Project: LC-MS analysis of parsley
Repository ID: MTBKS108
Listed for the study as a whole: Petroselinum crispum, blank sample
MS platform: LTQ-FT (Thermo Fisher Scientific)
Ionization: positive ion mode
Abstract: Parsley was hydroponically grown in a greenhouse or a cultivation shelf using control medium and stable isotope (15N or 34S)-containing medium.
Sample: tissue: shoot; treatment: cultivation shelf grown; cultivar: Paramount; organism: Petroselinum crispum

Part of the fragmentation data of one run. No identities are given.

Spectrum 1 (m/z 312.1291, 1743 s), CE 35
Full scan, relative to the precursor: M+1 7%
strong (>30%): 276.922
medium (5-30%): 231.043 248.879 259.030
weak (<5%): 104.972

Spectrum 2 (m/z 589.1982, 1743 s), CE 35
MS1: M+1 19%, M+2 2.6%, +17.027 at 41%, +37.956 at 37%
strong (>30%): 413.329 571.103 570.232 359.034 523.609 456.810 569.094 294.284 561.174 228.950 489.292
medium (5-30%): 513.251 514.769 341.324 456.190 449.866 256.033 461.286

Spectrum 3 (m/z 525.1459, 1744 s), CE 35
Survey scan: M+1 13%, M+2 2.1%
strong (>30%): 507.509 482.009 439.131 479.368 388.242 409.077 469.037 506.453 367.434 363.069 465.365 496.860 275.970 348.127 493.314 333.231

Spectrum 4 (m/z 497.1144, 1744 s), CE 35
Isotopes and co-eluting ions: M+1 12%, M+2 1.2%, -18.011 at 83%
strong (>30%): 478.990 335.120
medium (5-30%): 369.088 319.165 279.320 361.147 381.213 450.431 249.117 467.089 339.160

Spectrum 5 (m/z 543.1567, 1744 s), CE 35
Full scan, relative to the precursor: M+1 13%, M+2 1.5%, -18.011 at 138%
strong (>30%): 524.339 525.187 380.059 497.033 314.999 166.126 410.064 311.095 395.961
medium (5-30%): 356.107 412.975 534.638 461.090 488.036 175.214 409.277 236.253 282.010

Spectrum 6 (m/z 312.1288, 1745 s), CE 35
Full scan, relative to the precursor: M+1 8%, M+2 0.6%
strong (>30%): 276.871
medium (5-30%): 230.967 249.076 259.075
weak (<5%): 104.877

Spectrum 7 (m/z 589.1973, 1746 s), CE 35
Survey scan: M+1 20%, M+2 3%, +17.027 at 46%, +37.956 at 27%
strong (>30%): 413.174
medium (5-30%): 501.250 449.492 579.329 441.246 444.310 529.603 552.041 456.546 408.795 457.273 531.543 342.087 484.215 571.424 245.267 545.158 481.361

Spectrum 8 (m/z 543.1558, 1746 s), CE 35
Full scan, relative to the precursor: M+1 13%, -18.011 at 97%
strong (>30%): 380.190 524.864 351.222
medium (5-30%): 506.822 362.396 199.215 479.275 411.196 381.190 534.548 525.497 226.261 456.274 393.473 413.391 461.287 341.383 172.877

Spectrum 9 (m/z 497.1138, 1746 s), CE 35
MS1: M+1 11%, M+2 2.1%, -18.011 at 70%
strong (>30%): 479.074
medium (5-30%): 460.904 309.139 488.403 313.046 365.253 258.772 396.900 334.207 353.247

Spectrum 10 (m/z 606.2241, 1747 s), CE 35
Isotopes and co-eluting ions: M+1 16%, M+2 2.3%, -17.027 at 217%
strong (>30%): 588.400 587.289 443.413 508.170 401.271 233.267 597.116 355.152 446.294 396.000 482.560 525.270 324.989
medium (5-30%): 395.346 517.019 526.166 409.345 370.835

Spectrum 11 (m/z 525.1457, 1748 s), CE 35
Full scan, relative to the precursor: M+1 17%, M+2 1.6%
strong (>30%): 363.266 506.167 319.158 372.956 393.412 460.735
medium (5-30%): 447.140 497.500 507.412 305.353 303.826 485.037 450.226

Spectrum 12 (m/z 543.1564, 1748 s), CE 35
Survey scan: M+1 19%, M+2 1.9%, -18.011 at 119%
strong (>30%): 380.194 524.998
medium (5-30%): 317.213 249.087 344.352 479.177 395.202 366.093 214.950 506.416 413.232 523.747 499.367 409.370 391.381 355.429
weak (<5%): 407.852 346.425

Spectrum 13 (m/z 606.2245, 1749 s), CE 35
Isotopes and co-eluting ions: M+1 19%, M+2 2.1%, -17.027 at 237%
strong (>30%): 587.564 443.402 211.100 589.548 595.263 444.480 414.399 305.371 507.926 395.474 562.338 430.010 330.267
medium (5-30%): 312.136 473.404 526.149 561.521 427.084

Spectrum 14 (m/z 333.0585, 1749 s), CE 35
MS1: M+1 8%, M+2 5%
strong (>30%): 289.010 171.018 314.144
medium (5-30%): 315.147 261.169 287.168 228.130 185.033 249.818 304.266
weak (<5%): 310.948 315.919 241.232 121.006 263.144 258.294 231.088 273.141

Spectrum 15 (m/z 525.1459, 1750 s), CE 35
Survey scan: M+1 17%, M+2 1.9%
strong (>30%): 481.319 494.804 507.436 313.298 477.860
medium (5-30%): 422.982 213.191 349.048 479.424 489.421 449.914 259.107 366.952 488.384 305.020 360.130

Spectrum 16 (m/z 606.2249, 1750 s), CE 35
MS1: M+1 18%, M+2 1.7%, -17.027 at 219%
strong (>30%): 443.335 588.458 430.396 562.243 444.370 488.487 582.772 427.050
medium (5-30%): 486.249 410.896 513.377 548.018 570.373 436.343 406.211 324.803 240.253

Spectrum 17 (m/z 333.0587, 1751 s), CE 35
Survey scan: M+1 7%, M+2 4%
strong (>30%): 289.019 171.069 315.191 314.223
medium (5-30%): 202.229 324.128 287.081 305.264 182.114 323.340
weak (<5%): 301.069 227.062 188.826 212.900 261.222 229.238 247.227 253.927

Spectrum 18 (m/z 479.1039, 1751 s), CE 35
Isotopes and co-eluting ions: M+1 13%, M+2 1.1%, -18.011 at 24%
strong (>30%): 461.219 443.013
medium (5-30%): 303.158 460.327 435.319 230.189 404.130 417.014 316.289 436.283 347.307 190.171 231.174 299.096
weak (<5%): 431.271 274.224 462.242 357.392

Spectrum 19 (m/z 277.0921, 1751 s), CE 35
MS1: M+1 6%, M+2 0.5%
strong (>30%): 235.215 231.011
medium (5-30%): 259.133 126.917 249.148 215.131 217.140 136.897
weak (<5%): 158.892 247.050 245.979 241.281 268.172 236.210 133.032 242.134 189.183

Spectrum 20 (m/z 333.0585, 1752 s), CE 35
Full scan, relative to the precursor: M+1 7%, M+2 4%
strong (>30%): 289.101 171.063 314.133
medium (5-30%): 315.133 286.233 261.100 243.117 245.048 202.151 301.163
weak (<5%): 297.292 287.231 252.023 121.040 231.035 214.228 305.128 316.291

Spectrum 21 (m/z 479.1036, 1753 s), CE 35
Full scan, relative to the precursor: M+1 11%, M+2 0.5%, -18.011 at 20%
strong (>30%): 461.115
medium (5-30%): 443.157 310.121 231.025 230.091 448.776 435.446 417.265 404.079 330.394 317.251 311.185
weak (<5%): 214.118 441.834 299.281 304.025 301.782 436.382

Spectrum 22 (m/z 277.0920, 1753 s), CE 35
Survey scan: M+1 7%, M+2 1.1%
strong (>30%): 235.196 231.003
medium (5-30%): 259.182 126.866 216.914
weak (<5%): 260.226 193.063 232.875 199.248 154.914 173.003 189.112 96.901 161.074 148.027

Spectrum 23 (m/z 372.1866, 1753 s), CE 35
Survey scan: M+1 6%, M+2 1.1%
strong (>30%): 294.900 354.251
medium (5-30%): 258.773 354.942 239.887 310.351 210.137 114.905 266.060 223.126 251.161 150.040 319.294
weak (<5%): 154.110 256.229 250.042

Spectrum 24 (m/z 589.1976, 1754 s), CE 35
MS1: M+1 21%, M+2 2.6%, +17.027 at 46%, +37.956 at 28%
strong (>30%): 571.829 572.430 457.216 553.884 543.763 369.063 492.537 441.956 361.222 335.193 327.160 547.504
medium (5-30%): 448.040 500.270 558.228 440.377 412.998 570.207

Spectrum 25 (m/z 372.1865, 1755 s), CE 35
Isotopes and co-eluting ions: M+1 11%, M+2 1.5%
strong (>30%): 354.378 294.966 355.079
medium (5-30%): 258.870 327.334 132.931 297.030 210.043 193.100 363.812 283.210 318.284 344.655 290.349 266.915 329.396 348.782
weak (<5%): 265.308

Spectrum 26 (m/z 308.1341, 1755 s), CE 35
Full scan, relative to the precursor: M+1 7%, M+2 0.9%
strong (>30%): 145.977
medium (5-30%): 128.013 100.018
weak (<5%): 109.959 179.036

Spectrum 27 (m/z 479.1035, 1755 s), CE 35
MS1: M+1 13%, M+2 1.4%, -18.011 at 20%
strong (>30%): 461.281 230.104 460.250 346.300 310.343
medium (5-30%): 443.299 316.237 141.083 245.188 469.796 303.299 213.079 434.997 404.168 253.843 261.971 313.936 320.391

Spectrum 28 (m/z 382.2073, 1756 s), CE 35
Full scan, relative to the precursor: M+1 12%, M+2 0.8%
strong (>30%): 364.355 220.061
medium (5-30%): 328.283 310.380 166.961 354.427 321.891 311.127 279.964 353.016 230.290 372.424
weak (<5%): 266.156 184.896 139.084 336.072 168.956 262.182

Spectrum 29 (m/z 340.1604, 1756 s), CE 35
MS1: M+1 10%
strong (>30%): 321.210 322.171
medium (5-30%): 303.129 323.154
weak (<5%): 312.358 304.206 277.305

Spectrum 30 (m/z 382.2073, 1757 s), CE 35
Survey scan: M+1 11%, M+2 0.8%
strong (>30%): 364.280 167.017
medium (5-30%): 328.230 220.117 311.228 363.329 328.940 336.235 373.332
weak (<5%): 187.931 261.111 284.273 319.282 366.270 365.033 301.669 185.198 307.132

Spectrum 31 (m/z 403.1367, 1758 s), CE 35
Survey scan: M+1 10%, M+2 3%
strong (>30%): 384.991 239.079
medium (5-30%): 241.133 358.341 352.980 385.787 395.310 327.821 273.029 393.192 357.222 241.757 327.100 370.416 366.342 259.208 362.286 195.060

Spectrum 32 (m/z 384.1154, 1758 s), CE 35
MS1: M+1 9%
strong (>30%): 252.056

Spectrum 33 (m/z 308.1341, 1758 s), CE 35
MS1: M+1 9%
strong (>30%): 146.027
medium (5-30%): 127.950 99.932
weak (<5%): 179.069 109.879 290.264

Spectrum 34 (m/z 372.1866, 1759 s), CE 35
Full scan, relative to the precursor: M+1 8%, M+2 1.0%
strong (>30%): 354.160 295.006 353.430
medium (5-30%): 354.965 348.679 326.307 327.080 358.948 358.016 351.807 238.180 293.726 210.197 165.176 203.244 218.017 363.181 238.814

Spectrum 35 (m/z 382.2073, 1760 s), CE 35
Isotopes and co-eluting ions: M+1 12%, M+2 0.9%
strong (>30%): 364.374 166.985
medium (5-30%): 310.344 311.137 219.943 336.192 139.027 324.201 327.862 337.157
weak (<5%): 347.339 121.119 365.026 372.992 363.291 329.388 280.115 312.387

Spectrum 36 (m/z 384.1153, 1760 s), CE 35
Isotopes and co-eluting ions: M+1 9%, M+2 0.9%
strong (>30%): 252.023

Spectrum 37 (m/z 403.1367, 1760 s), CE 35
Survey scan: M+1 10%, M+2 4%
strong (>30%): 385.124 396.901 357.034 241.259 240.126 384.260
medium (5-30%): 344.247 387.072 338.956 385.978 356.021 295.308 329.290 393.869 316.363 388.460 268.191 315.153

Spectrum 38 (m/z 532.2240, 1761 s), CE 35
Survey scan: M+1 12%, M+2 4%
strong (>30%): 488.330 353.040 523.394 335.052 459.466
medium (5-30%): 499.699 485.850 299.113 514.493 491.462 457.812 342.903 455.253 417.842 334.246 173.103 510.327 495.725

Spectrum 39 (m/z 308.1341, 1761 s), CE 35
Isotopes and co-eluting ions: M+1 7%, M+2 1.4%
strong (>30%): 145.966
medium (5-30%): 128.014 178.996 99.953
weak (<5%): 290.208 109.981 161.991

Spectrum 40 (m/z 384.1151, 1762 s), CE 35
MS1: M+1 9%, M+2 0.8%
strong (>30%): 252.048

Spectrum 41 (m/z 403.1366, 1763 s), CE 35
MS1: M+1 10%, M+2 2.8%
strong (>30%): 384.427 385.253 393.992 340.323 359.320
medium (5-30%): 273.260 391.753 342.856 274.120 396.899 392.425 360.333 358.243 361.330 324.256 271.003 341.419 154.803

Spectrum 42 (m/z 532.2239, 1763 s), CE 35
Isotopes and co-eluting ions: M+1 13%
strong (>30%): 352.731 459.362 488.122 335.006
medium (5-30%): 514.593 299.186 488.804 469.003 399.224 302.832 523.593 363.451 280.078 424.803 471.178 411.391 442.247 326.318

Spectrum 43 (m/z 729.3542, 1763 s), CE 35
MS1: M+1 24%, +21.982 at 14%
strong (>30%): 567.211 419.094 679.979 690.504
medium (5-30%): 606.315 582.069 472.415 365.145 711.095 359.023 607.473 485.391 331.160 417.236 699.537 214.949 503.478 317.947

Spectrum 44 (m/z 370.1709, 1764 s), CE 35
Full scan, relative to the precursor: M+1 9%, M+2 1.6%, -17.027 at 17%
strong (>30%): 334.884 353.035 352.292
medium (5-30%): 317.149 191.087 299.098 361.197 144.886
weak (<5%): 346.955 279.230 324.741 338.242 325.377 335.677 208.081 289.258 326.333 155.043

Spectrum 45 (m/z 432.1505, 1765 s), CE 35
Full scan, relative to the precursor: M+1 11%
strong (>30%): 300.165 414.266
medium (5-30%): 137.972 270.183 295.105 413.322 284.147 282.064 264.063 180.048 246.042 252.046 395.371
weak (<5%): 323.268 269.280 277.258 240.956 396.465

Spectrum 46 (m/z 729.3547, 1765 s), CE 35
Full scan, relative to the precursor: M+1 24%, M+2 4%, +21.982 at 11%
strong (>30%): 711.281 567.204 419.322 365.098 359.078
medium (5-30%): 507.038 417.081 421.069 639.300 449.008 711.937 401.153 581.084 630.835 377.401 389.141 435.178 387.045

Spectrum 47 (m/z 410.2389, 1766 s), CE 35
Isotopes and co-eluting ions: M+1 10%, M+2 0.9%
strong (>30%): 166.990 311.242 310.299 213.208
medium (5-30%): 392.157 190.893 328.799 121.073 374.138 139.074 173.099 401.325 366.160 214.190
weak (<5%): 149.022 203.012 294.197 368.251

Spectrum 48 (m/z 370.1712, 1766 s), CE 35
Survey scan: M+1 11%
strong (>30%): 334.967 352.939
medium (5-30%): 352.037 317.061 298.986 325.208 333.754 284.264 328.171
weak (<5%): 238.143 207.099 326.217 292.208 164.816 306.352 190.218 191.239 248.931

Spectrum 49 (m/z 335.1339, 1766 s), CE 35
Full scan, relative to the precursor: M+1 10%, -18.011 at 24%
strong (>30%): 317.168 172.934 288.990
medium (5-30%): 299.187 191.046 316.178 154.996 137.033 312.191 291.021 127.069 307.230 240.139
weak (<5%): 311.331 156.011 269.152 281.143 254.129

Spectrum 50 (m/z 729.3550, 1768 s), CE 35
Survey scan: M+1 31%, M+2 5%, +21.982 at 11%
strong (>30%): 567.225 419.147 365.207
medium (5-30%): 383.310 321.136 707.314 421.323 545.147 435.307 709.671 522.585 640.598 669.984 526.768 663.344 419.952 657.298 357.993

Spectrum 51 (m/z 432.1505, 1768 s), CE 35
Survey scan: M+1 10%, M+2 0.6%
strong (>30%): 300.091 413.345 414.269 270.068 138.023
medium (5-30%): 284.269 295.110 282.073 323.300 277.102 258.979 180.044 246.207 264.150 415.337 266.176 161.939 395.270

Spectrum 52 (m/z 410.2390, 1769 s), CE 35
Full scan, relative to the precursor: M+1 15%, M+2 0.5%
strong (>30%): 166.935 311.226
medium (5-30%): 213.190 172.939 121.006 139.060 190.971 293.244 329.168 391.848
weak (<5%): 374.193 185.117 346.757 214.127 401.094 149.127

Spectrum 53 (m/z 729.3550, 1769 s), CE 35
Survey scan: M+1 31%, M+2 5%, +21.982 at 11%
strong (>30%): 567.251 568.146 419.262 365.084 420.233
medium (5-30%): 513.523 714.661 609.284 576.213 712.445 216.998 383.317 505.175 223.132 433.446 363.914 481.455 640.357

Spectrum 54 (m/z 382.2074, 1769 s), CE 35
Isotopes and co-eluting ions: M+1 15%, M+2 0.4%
strong (>30%): 364.321 252.147 365.359 168.070
medium (5-30%): 167.084 347.282 329.197 328.298 373.651 310.923 354.821 330.304 282.240 371.430 251.309 211.232 341.304 293.216

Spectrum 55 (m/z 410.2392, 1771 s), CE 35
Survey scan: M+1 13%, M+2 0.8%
strong (>30%): 167.086 311.107 213.139
medium (5-30%): 392.280 310.323 121.057 139.000 191.001 328.915 173.069 293.086 149.026
weak (<5%): 391.323 184.896 214.036 127.028 289.169 275.209

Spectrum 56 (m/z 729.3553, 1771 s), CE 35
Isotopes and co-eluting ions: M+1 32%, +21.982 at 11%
strong (>30%): 567.229 419.185 568.219 365.035 420.143
medium (5-30%): 609.176 712.319 523.978 366.199 592.445 447.141 431.931 533.244 616.460 613.162 549.750 711.244 614.498

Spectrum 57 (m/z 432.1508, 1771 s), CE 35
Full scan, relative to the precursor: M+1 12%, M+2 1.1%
strong (>30%): 300.152 413.231 414.278 137.927
medium (5-30%): 284.208 295.126 270.150 323.327 282.058 246.142 396.300 180.052 259.121 266.282 264.087 395.408
weak (<5%): 423.095 415.372

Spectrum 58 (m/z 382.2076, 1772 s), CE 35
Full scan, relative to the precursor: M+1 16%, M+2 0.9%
strong (>30%): 365.367 364.408 168.016 252.143
medium (5-30%): 374.081 347.708 310.315 167.008 355.320 323.244 368.233 362.914 312.021 376.706 301.721 345.881 337.727 319.347

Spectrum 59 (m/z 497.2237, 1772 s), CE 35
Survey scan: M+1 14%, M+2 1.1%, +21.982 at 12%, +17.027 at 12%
strong (>30%): 479.249 335.232
medium (5-30%): 409.438 478.347 450.946 421.773 366.936 312.140 358.133 437.278 166.940

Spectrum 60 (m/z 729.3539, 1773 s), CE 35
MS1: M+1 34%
strong (>30%): 567.119 419.244 420.143 568.197
medium (5-30%): 365.136 383.220 366.065 591.171
weak (<5%): 527.221 609.251 275.161 648.292 701.572 276.855 711.334 592.251 674.312 321.206

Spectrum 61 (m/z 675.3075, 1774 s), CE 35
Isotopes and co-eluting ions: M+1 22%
strong (>30%): 513.179 365.018
medium (5-30%): 346.845 586.591 657.139 527.234 618.379 631.325 361.426 506.571 657.929 275.095 379.197 425.128 319.318 310.938
weak (<5%): 427.406

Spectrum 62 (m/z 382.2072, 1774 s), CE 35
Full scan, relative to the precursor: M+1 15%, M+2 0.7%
strong (>30%): 365.240
medium (5-30%): 364.350 373.889 203.258 312.258 366.102 292.731 316.860 330.216 352.209 293.953 346.263 252.303 328.399
weak (<5%): 363.188 216.125 174.870 305.340

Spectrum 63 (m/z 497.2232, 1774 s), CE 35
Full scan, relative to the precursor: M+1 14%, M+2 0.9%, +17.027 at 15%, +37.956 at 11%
strong (>30%): 479.200 485.366
medium (5-30%): 349.272 335.164 311.322 439.091 159.139 395.267 365.331

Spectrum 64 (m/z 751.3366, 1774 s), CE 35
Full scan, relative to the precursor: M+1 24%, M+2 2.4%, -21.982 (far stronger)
strong (>30%): 387.226
medium (5-30%): 741.835 733.207 419.280 589.194 557.651 447.349 733.884 549.268 708.272 245.006 397.747 547.027 370.065 569.367 404.932 343.219 422.210

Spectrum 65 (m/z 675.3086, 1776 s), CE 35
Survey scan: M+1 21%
strong (>30%): 364.986 513.019 657.379
medium (5-30%): 640.411 542.388 458.537 496.410 292.191 654.294 311.003 223.865 411.078 347.167 631.653

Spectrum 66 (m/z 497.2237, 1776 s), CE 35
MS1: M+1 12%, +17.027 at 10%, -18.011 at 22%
strong (>30%): 479.289
medium (5-30%): 488.020 399.344 454.489 423.809 335.330 437.119 449.356 488.878

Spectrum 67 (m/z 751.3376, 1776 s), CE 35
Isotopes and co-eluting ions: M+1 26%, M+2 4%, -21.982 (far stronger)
strong (>30%): 387.321
medium (5-30%): 419.111 534.895 722.134 721.037 447.193 518.622 668.412 359.141 473.295 733.522 676.296 719.403 635.268 445.274 732.846 300.912

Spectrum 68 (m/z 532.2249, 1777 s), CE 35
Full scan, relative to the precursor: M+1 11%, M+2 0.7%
strong (>30%): 485.925 353.110 261.084 514.286
medium (5-30%): 298.913 522.907 349.685 334.295 523.645 488.233 317.190 412.983 496.125 375.464 502.293 509.269 427.278 475.020

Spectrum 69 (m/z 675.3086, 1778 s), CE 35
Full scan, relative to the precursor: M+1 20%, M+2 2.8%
strong (>30%): 513.122 527.217
medium (5-30%): 364.949 657.095 639.312 519.364 542.933 384.092 629.310 560.806 539.961 414.132 301.112 533.063 547.543 554.310 415.199 310.710

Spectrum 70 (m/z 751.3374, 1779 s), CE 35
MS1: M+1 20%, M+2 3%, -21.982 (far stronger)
strong (>30%): 387.223
medium (5-30%): 447.220 742.630 579.962 705.391 419.092 571.335 721.174 319.088 654.491 684.369 688.539 589.284 635.111 486.358 549.055 378.101 401.310

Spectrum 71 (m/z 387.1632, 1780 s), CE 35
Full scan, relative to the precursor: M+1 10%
strong (>30%): 245.132
medium (5-30%): 224.101 369.126

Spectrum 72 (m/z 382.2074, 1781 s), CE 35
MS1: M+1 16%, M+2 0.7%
strong (>30%): 167.067 346.745 329.063 364.341 328.233 311.062
medium (5-30%): 363.720 372.945 184.944 365.003 145.111
weak (<5%): 292.804 345.835 220.135 335.902 263.123 324.779

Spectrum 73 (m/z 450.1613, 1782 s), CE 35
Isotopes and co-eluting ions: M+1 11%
strong (>30%): 319.144 404.192 288.023 432.270 403.328 444.809 300.898 440.927 439.496 406.414 431.652
medium (5-30%): 143.050 138.928 360.356 407.037 251.243 286.230 318.159

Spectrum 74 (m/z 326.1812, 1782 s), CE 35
strong (>30%): 310.919 310.109 148.934
medium (5-30%): 133.062
weak (<5%): 177.049 196.012 319.766 282.046 102.998 318.813 300.268
